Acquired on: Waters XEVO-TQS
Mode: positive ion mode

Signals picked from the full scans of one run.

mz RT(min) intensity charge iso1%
458.510 7.26 1.2e8 - -
634.891 7.26 1.2e8 - -
458.446 7.26 1.2e8 - -
458.126 7.26 1.2e8 - -
570.550 7.26 1.2e8 - -
634.955 7.26 1.1e8 - -
635.019 7.26 1.1e8 - -
569.910 7.29 1.3e8 - -
569.974 7.29 1.3e8 - -
570.038 7.29 1.3e8 - -
570.102 7.29 1.3e8 - -
570.166 7.29 1.3e8 - -
570.230 7.29 1.3e8 - -
570.294 7.29 1.3e8 - -
570.486 7.29 1.2e8 - -
570.422 7.29 1.2e8 - -
144.568 7.32 1.3e8 - -
144.632 7.32 1.3e8 - -
144.504 7.32 1.3e8 - -
144.696 7.32 1.3e8 - -
144.824 7.32 1.3e8 - -
144.888 7.32 1.3e8 - -
144.952 7.32 1.3e8 - -
144.760 7.32 1.3e8 - -
145.016 7.32 1.3e8 - -
145.080 7.32 1.3e8 - -
145.144 7.32 1.3e8 - -
145.208 7.32 1.3e8 - -
596.031 7.43 1.3e8 - -
595.967 7.43 1.3e8 - -
595.903 7.43 1.3e8 - -
595.839 7.43 1.3e8 - -
595.775 7.43 1.3e8 - -
595.711 7.43 1.3e8 - -
595.647 7.43 1.3e8 - -
595.583 7.43 1.3e8 - -
595.519 7.43 1.3e8 - -
595.327 7.43 1.3e8 - -
595.455 7.43 1.3e8 - -
595.391 7.43 1.3e8 - -
573.367 7.46 1.3e8 - -
573.431 7.46 1.3e8 - -
573.495 7.46 1.3e8 - -
573.559 7.46 1.3e8 - -
573.623 7.46 1.3e8 - -
145.272 7.49 1.3e8 - -
688.604 7.53 1.3e8 - -
688.540 7.53 1.3e8 - -
688.476 7.53 1.3e8 - -
688.412 7.53 1.3e8 - -
688.028 7.53 1.3e8 - -
688.092 7.53 1.3e8 - -
688.284 7.53 1.3e8 - -
688.220 7.53 1.3e8 - -
688.156 7.53 1.3e8 - -
688.348 7.53 1.3e8 - -
731.945 7.53 1.3e8 - -
733.353 7.53 1.3e8 - -
733.289 7.53 1.3e8 - -
733.225 7.53 1.3e8 - -
733.161 7.53 1.3e8 - -
732.969 7.53 1.3e8 - -
732.777 7.53 1.3e8 - -
687.964 7.53 1.3e8 - -
731.881 7.53 1.2e8 - -
540.332 7.53 1.1e8 - -
540.396 7.53 1.1e8 - -
359.462 7.66 1.3e8 - -
360.422 7.73 1.3e8 - -
361.383 7.73 1.3e8 - -
144.504 7.87 1.3e8 - -
145.272 7.87 1.3e8 - -
360.422 7.87 1.3e8 - -
359.526 7.94 1.3e8 - -
359.590 7.97 1.3e8 - -
359.846 8.00 1.3e8 - -
360.038 8.00 1.3e8 - -
359.910 8.04 1.3e8 - -
359.718 8.04 1.3e8 - -
359.974 8.04 1.3e8 - -
361.447 8.04 1.3e8 - -
251.827 8.11 1.3e8 - -
251.891 8.14 1.3e8 - -
251.955 8.14 1.3e8 - -
252.019 8.14 1.3e8 - -
252.083 8.14 1.3e8 - -
251.635 8.14 1.3e8 - -
251.699 8.14 1.3e8 - -
251.763 8.14 1.3e8 - -
359.654 8.14 1.3e8 - -
252.147 8.14 1.3e8 - -
252.212 8.14 1.3e8 - -
146.937 8.21 1.3e8 - -
146.809 8.21 1.3e8 - -
146.745 8.21 1.3e8 - -
147.001 8.21 1.3e8 - -
146.873 8.24 1.3e8 - -
147.130 8.24 1.3e8 - -
147.065 8.24 1.3e8 - -
146.681 8.28 1.3e8 - -
359.782 8.28 1.3e8 - -
362.984 8.28 1.3e8 - -
360.102 8.28 1.3e8 - -
363.112 8.28 1.3e8 - -
363.176 8.28 1.3e8 - -
363.240 8.28 1.2e8 - -
535.851 8.31 1.3e8 - -
535.915 8.31 1.3e8 - -
535.146 8.31 1.3e8 - -
535.210 8.31 1.3e8 - -
535.274 8.31 1.3e8 - -
535.338 8.31 1.3e8 - -
535.402 8.31 1.3e8 - -
535.466 8.31 1.3e8 - -
535.530 8.31 1.3e8 - -
535.594 8.31 1.3e8 - -
535.659 8.31 1.3e8 - -
535.723 8.31 1.3e8 - -
513.443 8.31 1.3e8 - -
513.571 8.31 1.3e8 - -
146.617 8.31 1.3e8 - -
363.048 8.31 1.3e8 - -
535.082 8.31 1.3e8 - -
535.787 8.31 1.3e8 - -
536.043 8.31 1.3e8 - -
535.979 8.31 1.3e8 - -
362.791 8.31 1.3e8 - -
491.355 8.34 1.3e8 - -
491.419 8.34 1.3e8 - -
491.483 8.34 1.3e8 - -
144.440 8.34 1.3e8 - -
146.553 8.34 1.3e8 - -
147.194 8.34 1.3e8 - -
360.166 8.34 1.3e8 - -
469.395 8.34 1.2e8 - -
832.262 8.34 1.2e8 - -
832.518 8.34 1.2e8 - -
832.582 8.34 1.2e8 - -
832.326 8.34 1.2e8 - -
469.523 8.34 1.1e8 - -
700.384 8.38 1.3e8 - -
788.473 8.38 1.3e8 - -
788.345 8.38 1.3e8 - -
788.601 8.38 1.3e8 - -
788.537 8.38 1.3e8 - -
744.300 8.38 1.3e8 - -
744.236 8.38 1.3e8 - -
744.172 8.38 1.3e8 - -
744.685 8.38 1.3e8 - -
744.557 8.38 1.3e8 - -
744.493 8.38 1.3e8 - -
744.429 8.38 1.3e8 - -
744.364 8.38 1.3e8 - -
700.448 8.38 1.3e8 - -
362.919 8.38 1.3e8 - -
788.281 8.38 1.3e8 - -
700.512 8.38 1.3e8 - -
700.255 8.38 1.3e8 - -
700.319 8.38 1.3e8 - -
788.409 8.38 1.3e8 - -
700.191 8.38 1.3e8 - -
700.576 8.38 1.3e8 - -
744.108 8.38 1.3e8 - -
788.665 8.38 1.3e8 - -
788.217 8.38 1.3e8 - -
788.729 8.38 1.2e8 - -
700.127 8.38 1.2e8 - -
788.153 8.38 1.1e8 - -
832.390 8.38 1.1e8 - -
832.454 8.38 1.1e8 - -
147.258 8.41 1.3e8 - -
361.959 8.41 1.3e8 - -
362.151 8.41 1.3e8 - -
361.895 8.41 1.3e8 - -
361.831 8.41 1.3e8 - -
361.639 8.41 1.3e8 - -
362.856 8.41 1.3e8 - -
362.087 8.41 1.3e8 - -
656.594 8.41 1.3e8 - -
656.530 8.41 1.3e8 - -
656.466 8.41 1.3e8 - -
656.658 8.41 1.3e8 - -
536.107 8.41 1.2e8 - -
656.274 8.41 1.2e8 - -
656.402 8.41 1.2e8 - -
362.471 8.41 1.2e8 - -
656.722 8.41 1.2e8 - -
656.338 8.41 1.1e8 - -
656.210 8.41 1.1e8 - -
536.171 8.41 1.1e8 - -
362.023 8.45 1.3e8 - -
360.358 8.45 1.3e8 - -
361.703 8.45 1.3e8 - -
361.767 8.45 1.3e8 - -
360.294 8.45 1.3e8 - -
361.511 8.45 1.3e8 - -
362.727 8.45 1.3e8 - -
362.663 8.45 1.3e8 - -
144.440 8.48 1.3e8 - -
145.336 8.48 1.3e8 - -
